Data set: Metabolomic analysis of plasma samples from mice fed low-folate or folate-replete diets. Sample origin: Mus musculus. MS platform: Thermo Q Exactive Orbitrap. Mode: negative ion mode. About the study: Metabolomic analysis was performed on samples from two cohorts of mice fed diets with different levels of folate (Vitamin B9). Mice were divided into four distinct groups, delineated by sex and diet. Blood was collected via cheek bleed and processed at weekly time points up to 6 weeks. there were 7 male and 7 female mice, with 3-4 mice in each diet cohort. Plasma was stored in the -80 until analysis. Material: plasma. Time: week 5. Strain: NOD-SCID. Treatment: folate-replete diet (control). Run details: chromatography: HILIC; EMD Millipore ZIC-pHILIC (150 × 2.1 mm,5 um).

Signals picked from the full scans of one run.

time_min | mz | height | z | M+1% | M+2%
9.77 | 126.018 | 2.5e4 | - | - | -
9.79 | 355.979 | 2.3e5 | 1 | 17 | -
9.79 | 74.025 | 2.2e5 | - | - | -
9.79 | 235.068 | 2.1e5 | - | - | -
9.79 | 282.008 | 1.9e5 | - | - | -
9.79 | 340.069 | 1.9e5 | 1 | 19 | -
9.79 | 337.968 | 1.2e5 | - | - | -
9.79 | 279.998 | 7.0e4 | - | - | -
9.79 | 288.106 | 6.1e4 | - | - | -
9.79 | 359.986 | 4.9e4 | - | - | -
9.79 | 253.043 | 4.3e4 | - | - | -
9.79 | 238.040 | 4.2e4 | - | - | -
9.79 | 315.124 | 3.9e4 | - | - | -
9.79 | 597.936 | 3.8e4 | - | - | -
9.79 | 94.978 | 3.5e4 | - | - | -
9.79 | 148.062 | 3.2e4 | - | - | -
9.79 | 268.902 | 3.1e4 | - | - | -
9.79 | 208.010 | 3.1e4 | - | - | -
9.79 | 104.032 | 2.7e4 | - | - | -
9.81 | 308.043 | 6.4e4 | - | - | -
9.81 | 219.993 | 4.6e4 | - | - | -
9.81 | 236.031 | 4.6e4 | - | - | -
9.81 | 77.029 | 4.6e4 | - | - | -
9.81 | 72.009 | 3.5e4 | - | - | -
9.81 | 307.115 | 3.5e4 | - | - | -
9.81 | 538.004 | 3.5e4 | - | - | -
9.81 | 341.976 | 3.1e4 | - | - | -
9.81 | 279.164 | 2.7e4 | - | - | -
9.83 | 182.013 | 6.9e4 | - | - | -
9.83 | 273.071 | 4.8e4 | - | - | -
9.83 | 241.218 | 2.9e4 | - | - | -
9.83 | 371.067 | 2.8e4 | - | - | -
9.85 | 301.114 | 1.4e5 | - | - | -
9.85 | 382.102 | 1.0e5 | - | - | -
9.85 | 337.079 | 6.0e4 | - | - | -
9.85 | 146.039 | 4.6e4 | - | - | -
9.85 | 280.006 | 4.0e4 | - | - | -
9.85 | 141.056 | 2.9e4 | - | - | -
9.85 | 199.955 | 2.6e4 | - | - | -
9.87 | 191.057 | 8.4e4 | - | - | -
9.87 | 214.035 | 5.6e4 | - | - | -
9.87 | 293.043 | 3.8e4 | - | - | -
9.87 | 323.096 | 3.2e4 | - | - | -
9.87 | 186.026 | 3.2e4 | - | - | -
9.87 | 328.060 | 3.0e4 | - | - | -
9.89 | 208.021 | 9.2e4 | - | - | -
9.89 | 205.072 | 4.6e4 | - | - | -
9.89 | 337.064 | 3.9e4 | - | - | -
9.89 | 260.078 | 3.6e4 | - | - | -
9.89 | 342.140 | 3.2e4 | - | - | -
9.89 | 343.066 | 2.9e4 | - | - | -
9.89 | 161.010 | 2.6e4 | - | - | -
9.91 | 151.057 | 2.9e5 | - | - | -
9.91 | 397.990 | 2.0e5 | 1 | 21 | -
9.91 | 107.067 | 1.1e5 | - | - | -
9.91 | 321.096 | 1.0e5 | - | - | -
9.91 | 320.012 | 1.0e5 | - | - | -
9.91 | 404.003 | 9.2e4 | - | - | -
9.91 | 315.082 | 8.8e4 | - | - | -
9.91 | 129.033 | 8.7e4 | - | - | -
9.91 | 189.041 | 7.4e4 | - | - | -
9.91 | 326.026 | 7.1e4 | - | - | -
9.91 | 343.078 | 5.1e4 | - | - | -
9.91 | 299.104 | 4.4e4 | - | - | -
9.91 | 184.002 | 4.2e4 | - | - | -
9.91 | 327.110 | 3.6e4 | - | - | -
9.91 | 273.993 | 3.5e4 | - | - | -
9.91 | 241.145 | 3.1e4 | - | - | -
9.93 | 343.125 | 2.8e5 | - | - | -
9.93 | 102.056 | 2.3e5 | - | - | -
9.93 | 349.138 | 1.5e5 | - | - | -
9.93 | 426.032 | 1.2e5 | - | - | -
9.93 | 321.086 | 9.6e4 | - | - | -
9.93 | 329.125 | 8.7e4 | - | - | -
9.93 | 363.133 | 4.9e4 | - | - | -
9.93 | 173.082 | 3.8e4 | - | - | -
9.93 | 381.081 | 3.5e4 | - | - | -
9.93 | 203.068 | 3.1e4 | - | - | -
9.93 | 379.979 | 2.9e4 | - | - | -
9.93 | 182.059 | 2.9e4 | - | - | -
9.93 | 295.068 | 2.7e4 | - | - | -
9.93 | 412.075 | 2.7e4 | - | - | -
9.93 | 221.119 | 2.6e4 | - | - | -
9.93 | 169.025 | 2.6e4 | - | - | -
9.93 | 632.176 | 2.5e4 | - | - | -
9.95 | 365.106 | 1.5e5 | - | - | -
9.95 | 385.177 | 1.1e5 | 1 | 25 | -
9.95 | 177.041 | 1.1e5 | - | - | -
9.95 | 393.149 | 9.5e4 | - | - | -
9.95 | 371.120 | 8.5e4 | - | - | -
9.95 | 146.040 | 8.4e4 | - | - | -
9.95 | 132.080 | 6.4e4 | - | - | -
9.95 | 309.081 | 6.1e4 | - | - | -
9.95 | 175.086 | 4.9e4 | - | - | -
9.95 | 178.060 | 4.6e4 | - | - | -
9.95 | 356.041 | 4.3e4 | - | - | -
9.95 | 230.047 | 4.2e4 | - | - | -
9.95 | 133.046 | 3.7e4 | - | - | -
9.95 | 321.142 | 3.5e4 | - | - | -
9.95 | 562.184 | 3.5e4 | - | - | -
9.95 | 456.000 | 3.4e4 | - | - | -
9.95 | 281.151 | 3.4e4 | - | - | -
9.95 | 199.062 | 2.5e4 | - | - | -
9.97 | 130.051 | 2.9e5 | - | - | -
9.97 | 306.077 | 2.5e5 | - | - | -
9.97 | 236.063 | 2.3e5 | - | - | -
9.97 | 185.057 | 9.1e4 | - | - | -
9.97 | 302.035 | 8.1e4 | - | - | -
9.97 | 212.045 | 6.7e4 | - | - | -
9.97 | 408.021 | 6.7e4 | - | - | -
9.97 | 157.062 | 6.7e4 | - | - | -
9.97 | 339.094 | 4.2e4 | - | - | -
9.97 | 214.069 | 4.1e4 | - | - | -
9.97 | 415.131 | 3.4e4 | - | - | -
9.97 | 370.037 | 3.3e4 | - | - | -
9.97 | 155.036 | 3.2e4 | - | - | -
9.97 | 242.962 | 3.1e4 | - | - | -
9.97 | 269.076 | 3.0e4 | - | - | -
9.97 | 296.019 | 3.0e4 | - | - | -
9.97 | 118.041 | 2.6e4 | - | - | -
9.99 | 205.833 | 1.6e5 | - | - | -
9.99 | 156.031 | 4.8e4 | - | - | -
9.99 | 254.062 | 4.6e4 | - | - | -
9.99 | 252.037 | 3.7e4 | - | - | -
9.99 | 218.068 | 3.1e4 | - | - | -
9.99 | 318.009 | 3.0e4 | - | - | -
9.99 | 385.115 | 2.5e4 | - | - | -
10.01 | 283.106 | 1.6e5 | - | - | -
10.01 | 379.122 | 4.2e4 | - | - | -
10.01 | 114.902 | 4.2e4 | - | - | -
10.01 | 140.036 | 3.2e4 | - | - | -
10.01 | 181.015 | 3.0e4 | - | - | -
10.03 | 300.050 | 2.2e5 | - | - | -
10.03 | 142.051 | 1.4e5 | - | - | -
10.03 | 245.013 | 7.8e4 | - | - | -
10.03 | 186.041 | 4.7e4 | - | - | -
10.03 | 357.141 | 4.4e4 | - | - | -
10.03 | 307.081 | 2.7e4 | - | - | -
10.03 | 871.595 | 2.6e4 | - | - | -
10.05 | 334.119 | 6.6e4 | - | - | -
10.05 | 267.073 | 5.6e4 | - | - | -
10.05 | 305.087 | 3.6e4 | - | - | -
10.05 | 412.005 | 2.9e4 | - | - | -
10.05 | 328.059 | 2.9e4 | - | - | -
10.07 | 182.044 | 1.5e5 | - | - | -
10.07 | 207.831 | 7.6e4 | - | - | -
10.07 | 356.101 | 2.9e4 | - | - | -
10.07 | 288.009 | 2.6e4 | - | - | -
10.09 | 297.071 | 6.8e4 | - | - | -
10.09 | 222.037 | 5.3e4 | - | - | -
10.09 | 466.961 | 4.6e4 | - | - | -
10.09 | 264.988 | 4.3e4 | - | - | -
10.09 | 410.974 | 4.0e4 | - | - | -
10.09 | 174.997 | 3.4e4 | - | - | -
10.11 | 136.038 | 2.0e5 | - | - | -
10.11 | 92.048 | 2.0e5 | - | - | -
10.11 | 388.984 | 1.6e5 | - | - | -
10.11 | 154.013 | 1.3e5 | - | - | -
10.11 | 119.017 | 1.2e5 | - | - | -
10.11 | 136.044 | 1.0e5 | - | - | -
10.11 | 199.016 | 1.0e5 | - | - | -
10.11 | 133.028 | 9.2e4 | - | - | -
10.11 | 383.974 | 7.4e4 | - | - | -
10.11 | 119.030 | 7.2e4 | - | - | -
10.11 | 292.061 | 7.2e4 | - | - | -
10.11 | 194.005 | 6.0e4 | - | - | -
10.11 | 139.045 | 5.7e4 | - | - | -
10.11 | 311.007 | 4.9e4 | - | - | -
10.11 | 624.149 | 3.7e4 | - | - | -
10.11 | 305.996 | 2.7e4 | - | - | -
10.13 | 221.067 | 2.6e4 | - | - | -
10.15 | 136.992 | 5.3e4 | - | - | -
10.17 | 194.906 | 2.0e5 | - | - | -
10.17 | 229.012 | 1.9e5 | - | - | -
10.17 | 326.962 | 1.2e5 | - | - | -
10.17 | 192.989 | 9.2e4 | - | - | -
10.17 | 248.984 | 8.2e4 | - | - | -
10.17 | 272.884 | 5.2e4 | - | - | -
10.17 | 325.185 | 3.2e4 | - | - | -
10.17 | 294.766 | 2.8e4 | - | - | -
10.17 | 440.873 | 2.8e4 | - | - | -
10.17 | 141.003 | 2.8e4 | - | - | -
10.17 | 252.956 | 2.5e4 | - | - | -
10.19 | 203.835 | 1.6e5 | - | - | -
10.19 | 288.910 | 7.0e4 | - | - | -
10.19 | 212.963 | 6.2e4 | - | - | -
10.19 | 404.940 | 4.6e4 | - | - | -
10.19 | 254.035 | 4.5e4 | - | - | -
10.19 | 135.946 | 3.9e4 | - | - | -
10.19 | 435.079 | 2.9e4 | - | - | -
10.21 | 310.903 | 3.1e5 | - | - | -
10.21 | 233.925 | 2.3e5 | - | - | -
10.21 | 370.870 | 1.1e5 | 1 | 27 | 25
10.21 | 311.903 | 6.0e4 | - | - | -
10.21 | 235.954 | 3.6e4 | - | - | -
10.21 | 195.906 | 3.2e4 | - | - | -
10.21 | 290.100 | 3.2e4 | - | - | -
10.21 | 414.877 | 3.1e4 | - | - | -
10.21 | 367.992 | 3.1e4 | - | - | -
10.23 | 294.889 | 6.5e4 | - | - | -
